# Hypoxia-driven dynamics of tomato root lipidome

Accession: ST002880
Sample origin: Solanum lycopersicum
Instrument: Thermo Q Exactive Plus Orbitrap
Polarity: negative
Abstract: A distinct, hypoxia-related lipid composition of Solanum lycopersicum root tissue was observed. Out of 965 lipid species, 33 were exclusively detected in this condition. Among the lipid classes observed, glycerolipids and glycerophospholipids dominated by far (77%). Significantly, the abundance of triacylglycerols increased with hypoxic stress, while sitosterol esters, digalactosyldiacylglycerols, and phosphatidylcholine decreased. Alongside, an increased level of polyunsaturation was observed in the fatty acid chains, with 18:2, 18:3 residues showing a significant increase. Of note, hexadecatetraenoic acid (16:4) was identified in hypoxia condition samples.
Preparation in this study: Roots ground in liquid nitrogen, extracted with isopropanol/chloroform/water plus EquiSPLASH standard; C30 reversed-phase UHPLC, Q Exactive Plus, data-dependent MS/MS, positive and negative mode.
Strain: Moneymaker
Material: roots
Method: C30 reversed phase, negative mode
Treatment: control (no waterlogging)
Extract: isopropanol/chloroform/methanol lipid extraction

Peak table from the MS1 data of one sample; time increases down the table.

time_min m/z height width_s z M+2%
25.67 118.9229 6.4e5 39 - -
25.67 239.0596 4.4e5 6 - -
25.67 313.0788 2.5e5 6 - -
25.67 165.0399 2.1e5 6 - -
25.67 132.8990 1.7e5 16 - -
25.67 223.0281 1.4e5 5 - -
25.67 100.9447 1.2e5 18 - -
25.67 309.1017 8.4e4 15 - -
25.70 722.4717 4.3e5 11 2 -
25.70 135.8936 3.8e5 13 - -
25.70 216.8534 3.4e5 10 - -
25.70 754.6936 2.0e5 8 1 -
25.70 195.9915 1.5e5 8 - -
25.70 137.8907 1.2e5 18 - -
25.72 258.9008 4.4e5 34 - -
25.72 160.9174 3.8e5 39 - -
25.72 118.9256 3.0e5 42 - -
25.72 259.9007 1.3e5 18 - -
25.72 187.9411 1.1e5 16 - -
25.72 232.9310 1.1e5 16 - -
25.72 102.9306 1.0e5 23 - -
25.72 134.8959 8.7e4 15 - -
25.72 119.9230 8.0e4 23 - -
25.75 218.8775 8.7e5 40 - -
25.75 188.8870 6.0e5 40 - -
25.75 325.0589 4.9e5 163 - -
25.75 868.6805 4.6e5 6 1 -
25.75 158.8922 2.2e5 40 - -
25.75 146.8974 1.2e5 40 - -
25.75 196.8539 1.1e5 13 - -
25.75 194.8533 8.8e4 13 - -
25.78 738.6624 3.6e5 6 - -
25.78 192.8897 3.4e5 40 - -
25.78 194.8776 2.4e5 40 - -
25.78 161.8847 1.1e5 40 - -
25.78 144.8967 1.0e5 39 - -
25.78 166.8903 8.4e4 13 - -
25.78 180.8833 8.2e4 15 - -
25.80 193.8788 2.3e5 40 - -
25.80 198.8804 1.6e5 40 - -
25.83 226.9782 8.2e5 15 1 -
25.83 551.1990 5.0e5 10 1 -
25.83 407.1690 2.6e5 10 - -
25.83 597.1890 2.4e5 10 1 -
25.83 271.0161 2.1e5 10 - -
25.83 329.1331 1.6e5 6 - -
25.83 163.0324 1.2e5 11 - -
25.83 397.1957 1.1e5 15 - -
25.83 826.5614 1.1e5 8 - -
25.83 197.8073 9.9e4 6 - -
25.83 335.8562 9.3e4 107 - -
25.83 409.2320 8.8e4 11 - -
25.83 194.8825 8.1e4 10 - -
25.86 899.6988 5.0e5 8 1 20
25.86 197.9626 3.1e5 8 - -
25.86 625.5140 2.5e5 10 1 -
25.86 294.9504 1.3e5 8 - -
25.86 784.7046 1.0e5 6 - -
25.86 190.8587 9.5e4 8 - -
25.88 163.8394 1.9e5 8 - -
25.88 165.8364 1.5e5 10 - -
25.91 146.9224 2.6e5 21 - -
25.91 913.7145 1.6e5 8 1 -
25.91 720.6517 1.2e5 7 - -
25.94 708.6515 1.8e5 7 1 -
25.94 856.6804 1.0e5 10 - -
25.94 127.0387 8.1e4 7 - -
25.99 239.0595 2.8e5 7 - -
25.99 112.9805 1.9e5 26 - -
25.99 313.0788 1.8e5 8 - -
25.99 165.0399 1.6e5 7 - -
25.99 223.0281 9.3e4 7 - -
26.02 908.7117 2.4e5 7 - -
26.02 248.8494 9.0e4 16 - -
26.02 319.8729 8.6e4 8 - -
26.02 246.8525 8.2e4 7 - -
26.05 551.1989 7.5e5 6 1 -
26.05 159.8929 4.6e5 165 - -
26.05 197.9626 3.7e5 6 - -
26.05 597.1890 3.4e5 6 1 -
26.05 170.8324 2.8e5 11 - -
26.05 271.0162 2.4e5 8 - -
26.05 280.8985 2.4e5 5 - -
26.05 407.1689 2.3e5 63 - -
26.05 583.1366 1.8e5 6 - -
26.05 172.8291 1.8e5 8 - -
26.05 168.8353 1.8e5 8 - -
26.05 180.9724 1.8e5 8 - -
26.05 294.9505 1.7e5 5 - -
26.05 118.9352 1.3e5 63 - -
26.05 163.8394 1.2e5 8 - -
26.05 241.8564 1.1e5 7 - -
26.05 643.1788 1.0e5 6 1 -
26.05 154.9728 1.0e5 5 - -
26.05 251.8854 1.0e5 8 - -
26.05 112.9977 9.6e4 44 - -
26.05 293.0495 8.7e4 8 - -
26.07 146.9221 2.6e5 6 - -
26.07 101.9227 9.2e4 29 - -
26.10 259.9008 8.3e4 31 - -
